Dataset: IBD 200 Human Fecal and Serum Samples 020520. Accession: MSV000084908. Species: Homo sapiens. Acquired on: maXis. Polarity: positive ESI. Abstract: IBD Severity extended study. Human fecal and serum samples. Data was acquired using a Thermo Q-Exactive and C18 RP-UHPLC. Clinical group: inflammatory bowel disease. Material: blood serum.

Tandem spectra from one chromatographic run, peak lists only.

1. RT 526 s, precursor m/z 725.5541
mz;RelativeIntensity
725.5567;6
667.4925;4
666.4827;10
583.5102;1
543.4834;2
542.4926;8
438.2973;1
364.2605;3
362.2776;3
361.2732;13
279.2669;2
203.1795;1
185.0768;4
184.0731;100
146.9816;2
129.0547;1
125.0004;3
105.0691;1
86.0964;2

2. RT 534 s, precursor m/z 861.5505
mz;RelativeIntensity
807.5706;19
806.5646;100
804.5482;23
748.4870;5
747.4974;23
746.4825;6
745.4758;5
623.4926;7
603.5299;9
602.5179;17
601.5221;21
366.7198;6
262.0521;7
184.0745;31
133.0898;6

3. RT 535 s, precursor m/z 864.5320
mz;RelativeIntensity
860.6161;9
810.6036;10
808.5607;20
807.5712;44
806.5668;100
805.5541;13
804.5566;17
751.5767;5
749.4918;10
748.5154;9
747.4963;20
726.5610;8
725.5623;12
624.5209;5
623.5026;6
607.5667;5
606.5474;8
605.5490;14
602.5288;20
601.5245;39
464.3128;5
395.2446;5
268.1037;6
184.0749;30
146.9821;10
133.1060;5

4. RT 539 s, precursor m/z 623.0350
mz;RelativeIntensity
623.0319;100
558.0147;21
541.0112;10
540.0071;71
477.9880;19
475.9932;13
455.9851;9
415.9749;10
413.9783;6
393.9733;6
353.9549;6
351.9560;5
331.9579;6

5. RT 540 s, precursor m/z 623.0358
mz;RelativeIntensity
623.0335;100
559.0200;7
558.0135;26
541.0073;11
540.0068;94
477.9930;23
475.9943;17
457.9806;4
455.9883;14
415.9731;10
413.9774;7
393.9701;11
351.9600;4
331.9539;7
125.9917;4

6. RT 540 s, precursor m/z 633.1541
mz;RelativeIntensity
633.1497;100
431.0911;2
373.1026;2
361.0273;1
358.0691;4
357.0672;3
356.0643;2
355.0703;2
299.0603;2
281.0548;2
225.0694;2
223.0704;1

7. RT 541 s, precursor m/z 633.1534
mz;RelativeIntensity
633.1527;100
631.4779;2
431.0876;1
374.0848;1
373.0986;1
358.0712;2
357.0641;6
355.0681;3
317.1294;1
302.0598;2
301.0635;1
300.0742;3
285.0114;3
267.9956;2
267.0037;2
225.0413;1
224.0645;1
223.0668;5
207.0314;2

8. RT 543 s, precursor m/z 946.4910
mz;RelativeIntensity
946.4803;11
886.5169;6
808.5782;8
807.5673;42
806.5694;100
805.5490;8
804.5535;5
784.5860;9
780.5579;14
773.5072;8
768.5698;8
749.4985;7
748.4855;11
747.4871;13
745.4760;6
721.4819;7
719.4688;5
621.4926;6
528.3406;6
184.0742;26

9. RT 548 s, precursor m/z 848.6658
mz;RelativeIntensity
795.5045;4
794.5253;4
791.5958;4
782.5578;5
781.5471;12
780.5439;7
361.2798;5
305.9794;7
255.1283;4
185.0784;4
184.0739;100
146.9834;8

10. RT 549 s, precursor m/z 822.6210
mz;RelativeIntensity
820.6668;2
820.6089;1
820.5375;1
819.5997;4
818.5842;5
808.5610;1
769.4758;14
765.6092;3
764.5933;6
763.4843;2
762.5853;3
645.4808;7
640.5975;2
623.5071;3
601.5145;2
478.3441;2
271.0948;2
185.0765;9
184.0733;100
146.9833;7
137.0598;1
133.1006;1
124.9955;2
97.0653;2
86.0960;3

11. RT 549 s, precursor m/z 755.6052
mz;RelativeIntensity
753.5891;1
613.5175;1
362.2740;2
361.2749;3
185.0767;5
184.0737;100

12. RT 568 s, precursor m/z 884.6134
mz;RelativeIntensity
884.6083;100
882.4811;5
881.5773;4
881.4825;6
880.4843;7
829.5606;12
828.5512;10
764.5534;7
723.5390;4
627.5397;6
623.5024;8
603.2469;4
315.1703;4
305.9844;9
283.0164;14
184.0717;11
86.0985;5

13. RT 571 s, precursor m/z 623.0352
mz;RelativeIntensity
623.0316;100
558.0175;29
541.0062;12
540.0065;89
477.9902;32
475.9947;13
457.9821;6
455.9837;13
415.9691;8
413.9758;7
393.9703;13
351.9623;5
331.9556;7
287.9450;5
125.9918;5

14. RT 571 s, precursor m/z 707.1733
mz;RelativeIntensity
707.1697;93
705.5849;2
705.3981;1
703.5840;1
429.0904;1
358.0705;2
357.0645;5
356.0673;2
355.0659;3
343.0156;1
341.0140;2
223.0639;1
186.0772;3
185.0764;13
184.0732;100
149.0473;1
125.0002;2
86.0972;4

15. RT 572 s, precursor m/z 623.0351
mz;RelativeIntensity
623.0320;100
559.0201;5
558.0170;21
541.0085;8
540.0063;74
478.9804;4
477.9873;27
475.9900;17
455.9880;14
415.9727;10
413.9770;10
395.9696;5
393.9716;15
353.9570;4
351.9591;4
331.9530;8
329.9640;4

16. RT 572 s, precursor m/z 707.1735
mz;RelativeIntensity
707.1657;48
705.5733;2
704.5411;1
703.5634;2
356.0678;1
355.0656;3
223.0616;2
186.0751;4
185.0766;8
184.0736;100
125.0019;2
104.1071;1

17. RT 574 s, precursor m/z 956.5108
mz;RelativeIntensity
956.5094;100
954.5182;11
907.4942;4
854.5732;5
837.6799;5
835.6677;4
832.5733;5
829.5679;4
828.5533;9
817.5843;4
816.5858;11
811.4891;4
807.5858;4
806.5674;11
805.5538;4
795.4966;4
794.5684;6
791.5734;8
790.5768;11
785.5869;8
784.5850;17
780.5495;9
758.5208;4
731.4936;4
723.5380;5
671.4930;4
630.2867;14
307.9888;4
306.9838;17
305.9803;98
303.9884;5
289.9844;4
184.0742;26
146.9793;5
104.1089;6
86.0974;8

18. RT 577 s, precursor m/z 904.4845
mz;RelativeIntensity
904.4772;85
902.4837;6
835.6650;9
774.5249;6
772.4492;5
764.5499;7
635.4736;4
619.6216;5
602.2536;11
443.2295;5
320.9949;7
307.9904;5
306.9798;11
305.9804;100
303.9892;5
289.9875;7
283.0189;9
231.1391;5
184.0735;28
86.0968;6

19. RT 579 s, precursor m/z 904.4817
mz;RelativeIntensity
904.4774;87
902.4916;5
901.4824;4
887.4855;4
835.6686;6
832.5837;6
804.5452;11
802.5438;8
764.5618;5
619.4772;4
603.2571;9
602.2535;9
543.1819;6
526.3366;6
306.9830;22
305.9811;100
285.9989;4
283.0183;9
184.0737;33

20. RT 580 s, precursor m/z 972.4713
mz;RelativeIntensity
857.5923;3
856.5784;7
836.6944;3
810.6038;4
807.5749;21
806.5600;29
805.5583;53
804.5483;100
747.4969;3
746.4768;9
745.4841;12
674.4655;3
636.9687;3
622.4892;5
621.4928;5

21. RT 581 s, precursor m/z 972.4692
mz;RelativeIntensity
969.6775;3
906.4942;3
856.5786;3
832.5826;5
830.5531;3
810.5912;4
807.5602;8
806.5636;22
805.5591;47
804.5516;100
747.4919;4
746.4789;9
745.4758;7
633.6210;3
632.6354;3
621.4844;7

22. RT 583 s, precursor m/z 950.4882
mz;RelativeIntensity
947.6321;7
906.4894;12
905.4868;13
904.4666;20
810.5983;8
808.5573;5
807.5612;10
806.5673;25
805.5617;19
804.5507;64
785.5903;17
784.5810;20
783.5719;52
782.5724;80
781.5593;9
780.5595;8
745.4811;16
523.4600;5
455.2246;6
306.9780;6
305.9781;17
185.0763;16
184.0746;100
89.0596;5

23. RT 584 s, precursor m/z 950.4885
mz;RelativeIntensity
906.5022;14
905.4756;9
904.4796;17
807.5940;7
806.5543;18
805.5488;27
804.5472;49
794.5493;6
785.5886;11
784.5716;16
783.5735;32
782.5700;84
781.5544;7
746.4515;6
745.4772;23
383.1643;8
323.1533;5
305.9781;8
303.9876;8
185.0749;6
184.0728;100

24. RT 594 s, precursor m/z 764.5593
mz;RelativeIntensity
764.5622;2
762.6021;2
760.5872;1
706.4982;2
705.4800;4
629.5490;1
628.5362;12
627.6469;1
627.5367;40
624.5065;2
623.4999;2
482.3246;1
362.2854;1
361.2752;2
342.3145;4
341.3064;16
330.2842;2
273.0907;1
267.2632;2
203.1806;5
186.0779;1
185.0775;7
184.0736;100
173.1321;1
147.1184;1
146.9823;3
135.1174;2
133.1008;1
125.0027;1
119.0852;2
117.0685;2
86.0976;1

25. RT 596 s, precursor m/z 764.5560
mz;RelativeIntensity
764.5576;3
762.6013;2
762.5178;2
761.5712;2
706.4750;1
705.4739;2
629.5296;1
628.5385;19
627.5345;82
624.5296;2
623.5104;4
482.3192;2
441.2354;1
395.3199;2
361.2744;3
342.3096;3
341.3048;26
337.2779;2
330.2798;4
269.2234;2
267.2697;2
203.1801;3
186.0750;1
185.0756;5
184.0745;100
175.1535;1
157.0982;1
146.9826;5
133.1031;1
124.9981;1
119.0874;1
109.1002;2
107.0853;2
105.0698;2
83.0867;2
71.0857;2

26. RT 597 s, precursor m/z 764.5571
mz;RelativeIntensity
764.5540;4
762.6005;3
761.5721;4
760.5847;2
706.5022;2
705.4863;4
629.5410;2
628.5354;24
627.5357;88
623.4982;5
395.3157;2
361.2736;2
342.3071;5
341.3054;31
331.2894;2
330.2831;3
269.2267;2
267.2647;3
204.1849;2
203.1785;4
187.1447;2
186.0798;3
185.0773;10
184.0735;100
177.1659;2
175.1132;2
171.1208;2
157.1008;2
146.9824;2
133.1014;2
119.0878;3
109.1026;3
97.1031;1
95.0851;2
86.0985;2
71.0872;2

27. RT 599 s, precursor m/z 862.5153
mz;RelativeIntensity
862.5186;19
860.6207;8
858.5866;9
806.5562;13
805.5520;51
804.5534;100
804.4778;5
799.5275;6
780.5579;4
746.4925;13
745.4677;23
628.5148;4
623.5123;9
622.5044;7
621.4825;11
599.5046;4
525.3231;4
461.2552;4
451.2388;5
185.0779;7
184.0735;19
146.9807;13

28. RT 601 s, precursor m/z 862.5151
mz;RelativeIntensity
862.5237;12
860.6059;5
807.5750;7
806.5554;18
805.5507;49
804.5533;100
794.5735;6
748.4955;5
747.4784;6
746.4740;9
745.4789;31
725.5540;6
623.4926;6
622.4822;8
621.4906;21
599.5052;6
542.2715;5
527.3208;5
360.1544;5
184.0734;19

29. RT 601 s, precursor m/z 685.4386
mz;RelativeIntensity
685.4385;100
683.5654;19
683.3709;28
425.2353;22
382.1954;17
271.1110;17
259.1347;19
225.0827;18
184.0712;92
153.0533;20

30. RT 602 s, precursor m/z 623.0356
mz;RelativeIntensity
623.0328;100
559.0205;4
558.0177;23
541.0090;8
540.0066;72
477.9895;27
475.9954;14
455.9879;9
415.9745;8
413.9788;9
393.9736;7
373.9656;4
351.9600;4
331.9532;5
262.2519;8
